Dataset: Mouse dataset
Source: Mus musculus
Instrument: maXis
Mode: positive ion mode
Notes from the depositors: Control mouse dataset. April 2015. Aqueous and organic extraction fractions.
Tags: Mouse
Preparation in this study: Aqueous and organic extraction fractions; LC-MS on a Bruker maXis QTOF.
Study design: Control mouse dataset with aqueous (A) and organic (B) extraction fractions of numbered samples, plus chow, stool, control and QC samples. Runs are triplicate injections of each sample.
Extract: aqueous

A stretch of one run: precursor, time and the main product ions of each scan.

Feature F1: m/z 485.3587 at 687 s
78.0693 <9%>
290.0645 <8%>
295.1987 <9%>
331.2181 <9%>
395.2393 <10%>
423.1848 <8%>
438.1606 <8%>
441.3012 <8%>
483.3754 <8%>
485.3588 <100%>

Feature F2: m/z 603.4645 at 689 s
309.1190 <6%>
321.2099 <86%>
322.2140 <19%>
323.2460 <4%>
337.2040 <5%>
339.2201 <100%>
340.2242 <26%>
341.2247 <7%>
357.2291 <34%>
358.2326 <8%>

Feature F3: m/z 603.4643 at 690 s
309.1180 <4%>
319.1875 <4%>
321.2098 <80%>
322.2119 <15%>
339.2209 <100%>
340.2240 <28%>
341.2245 <3%>
357.2297 <26%>
358.2318 <8%>

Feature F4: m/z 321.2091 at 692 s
110.9747 <17%>
119.0160 <13%>
135.1155 <46%>
142.9987 <19%>
177.1613 <25%>
189.0464 <24%>
223.2055 <18%>
247.2438 <16%>
265.2603 <29%>
321.2079 <100%>

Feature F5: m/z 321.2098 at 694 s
109.1005 <17%>
111.0781 <13%>
115.0779 <10%>
128.9850 <16%>
135.1133 <14%>
163.1446 <10%>
235.1295 <14%>
247.2473 <10%>
265.2539 <14%>
321.2091 <100%>

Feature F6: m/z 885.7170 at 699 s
307.0787 <5%>
321.2099 <46%>
322.2121 <10%>
339.2196 <100%>
340.2235 <25%>
341.2281 <10%>
357.2331 <26%>
358.2393 <5%>
603.4664 <17%>
604.4680 <9%>

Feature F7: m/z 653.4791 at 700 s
217.0871 <5%>
339.2102 <7%>
369.2106 <9%>
370.2203 <5%>
371.2236 <100%>
372.2291 <38%>
373.2299 <8%>
375.2199 <7%>
389.2375 <22%>
390.2352 <13%>

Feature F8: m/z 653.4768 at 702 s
357.1719 <8%>
370.2171 <9%>
371.2230 <100%>
372.2275 <14%>
373.2602 <13%>
373.2890 <8%>
389.2330 <40%>
390.2432 <11%>
391.6798 <8%>
395.2248 <8%>

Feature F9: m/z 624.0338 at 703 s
413.9764 <2%>
415.9738 <2%>
455.9869 <3%>
475.9957 <2%>
477.9907 <6%>
540.0056 <11%>
558.0140 <5%>
622.0286 <100%>
624.0339 <4%>

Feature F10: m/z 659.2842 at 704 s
252.0766 <22%>
266.0942 <12%>
313.2089 <10%>
336.1713 <11%>
339.2136 <14%>
377.2387 <24%>
395.2014 <9%>
478.3329 <9%>
483.4238 <9%>
659.2827 <100%>

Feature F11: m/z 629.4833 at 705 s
247.2509 <24%>
321.2138 <29%>
327.2279 <44%>
339.2160 <47%>
343.1022 <23%>
347.2251 <63%>
363.2188 <20%>
365.2382 <100%>
366.2401 <25%>
571.3680 <35%>

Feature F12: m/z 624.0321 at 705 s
393.9711 <2%>
413.9749 <3%>
415.9720 <3%>
455.9854 <3%>
475.9929 <4%>
477.9916 <6%>
540.0048 <16%>
558.0157 <4%>
622.0290 <100%>
624.0346 <3%>

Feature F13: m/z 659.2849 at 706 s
199.0260 <13%>
238.0629 <13%>
252.0773 <13%>
334.1781 <18%>
336.1748 <40%>
339.2218 <21%>
351.2315 <16%>
353.2423 <23%>
377.2365 <22%>
659.2856 <100%>

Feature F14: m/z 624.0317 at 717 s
331.9541 <2%>
393.9717 <4%>
413.9759 <2%>
455.9842 <3%>
475.9934 <2%>
477.9899 <6%>
540.0057 <13%>
558.0159 <5%>
622.0287 <100%>
624.0338 <3%>

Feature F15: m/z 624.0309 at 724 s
393.9707 <4%>
415.9738 <2%>
455.9865 <4%>
475.9931 <5%>
477.9883 <6%>
540.0048 <16%>
541.0054 <3%>
558.0151 <4%>
622.0284 <100%>
624.0323 <4%>

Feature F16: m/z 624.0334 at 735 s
393.9716 <3%>
413.9758 <3%>
455.9865 <3%>
475.9940 <4%>
477.9914 <4%>
540.0063 <13%>
558.0149 <5%>
622.0295 <100%>
624.0374 <3%>

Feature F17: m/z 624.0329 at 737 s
331.9562 <2%>
393.9671 <3%>
455.9890 <2%>
475.9907 <5%>
477.9861 <5%>
540.0049 <14%>
541.0054 <2%>
558.0168 <4%>
622.0291 <100%>
624.0334 <4%>

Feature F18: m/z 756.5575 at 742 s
48.0159 <4%>
124.9990 <9%>
146.9793 <7%>
184.0722 <76%>
298.8519 <4%>
305.1395 <5%>
415.7305 <5%>
474.0185 <4%>
617.5710 <6%>
756.5569 <100%>

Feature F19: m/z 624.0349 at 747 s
331.9552 <2%>
393.9690 <3%>
455.9858 <3%>
475.9931 <3%>
477.9884 <7%>
540.0040 <13%>
541.0059 <2%>
558.0156 <4%>
622.0291 <100%>
624.0345 <2%>

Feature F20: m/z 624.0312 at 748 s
331.9549 <3%>
393.9708 <4%>
455.9855 <3%>
475.9950 <3%>
477.9882 <6%>
540.0069 <14%>
541.0104 <3%>
558.0168 <5%>
622.0284 <100%>
624.0297 <4%>

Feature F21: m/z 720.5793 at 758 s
119.0638 <8%>
184.0730 <100%>
185.0796 <11%>
282.2787 <16%>
300.2937 <14%>
511.7535 <9%>
538.5143 <9%>
542.4935 <10%>
557.5230 <10%>
684.1923 <10%>

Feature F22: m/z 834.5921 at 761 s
98.9875 <12%>
124.9973 <12%>
146.9826 <19%>
184.0737 <100%>
338.1774 <12%>
353.1662 <13%>
354.2479 <13%>
429.6537 <11%>
775.5023 <14%>
776.5281 <14%>

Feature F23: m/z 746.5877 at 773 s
184.0730 <100%>
185.0763 <21%>
186.0767 <12%>
291.2184 <7%>
326.2653 <7%>
389.7251 <7%>
605.5388 <30%>
606.5562 <11%>
697.4426 <8%>
716.4177 <8%>

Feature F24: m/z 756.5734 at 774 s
134.1209 <5%>
184.0730 <100%>
306.2752 <6%>
363.2763 <5%>
396.2426 <6%>
475.1629 <5%>
617.5734 <10%>
618.5909 <5%>
619.5860 <10%>
715.9648 <5%>

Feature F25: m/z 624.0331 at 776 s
393.9700 <5%>
413.9772 <3%>
455.9857 <3%>
475.9928 <4%>
477.9878 <5%>
540.0062 <13%>
541.0001 <3%>
558.0178 <6%>
622.0282 <100%>
624.0261 <3%>

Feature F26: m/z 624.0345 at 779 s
289.9412 <2%>
393.9707 <5%>
413.9730 <3%>
455.9865 <3%>
475.9954 <4%>
477.9858 <7%>
540.0065 <11%>
541.0161 <4%>
558.0170 <4%>
622.0284 <100%>

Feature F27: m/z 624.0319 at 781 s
331.9558 <3%>
393.9746 <4%>
413.9749 <3%>
455.9800 <3%>
475.9941 <3%>
477.9897 <4%>
540.0060 <14%>
558.0145 <8%>
622.0286 <100%>
624.0313 <4%>

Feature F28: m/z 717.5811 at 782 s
107.9705 <11%>
126.0476 <11%>
184.0738 <100%>
185.0768 <16%>
264.2661 <44%>
272.2512 <12%>
519.4931 <20%>
520.5117 <12%>
536.5085 <13%>
699.5672 <11%>

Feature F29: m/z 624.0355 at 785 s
289.9441 <2%>
393.9677 <3%>
413.9795 <4%>
455.9892 <3%>
475.9936 <3%>
477.9899 <5%>
540.0052 <16%>
558.0140 <6%>
622.0287 <100%>
624.0304 <3%>

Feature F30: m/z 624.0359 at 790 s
393.9706 <4%>
413.9721 <2%>
475.9929 <2%>
477.9904 <5%>
540.0053 <11%>
541.0073 <3%>
558.0139 <5%>
622.0292 <100%>
624.0286 <4%>
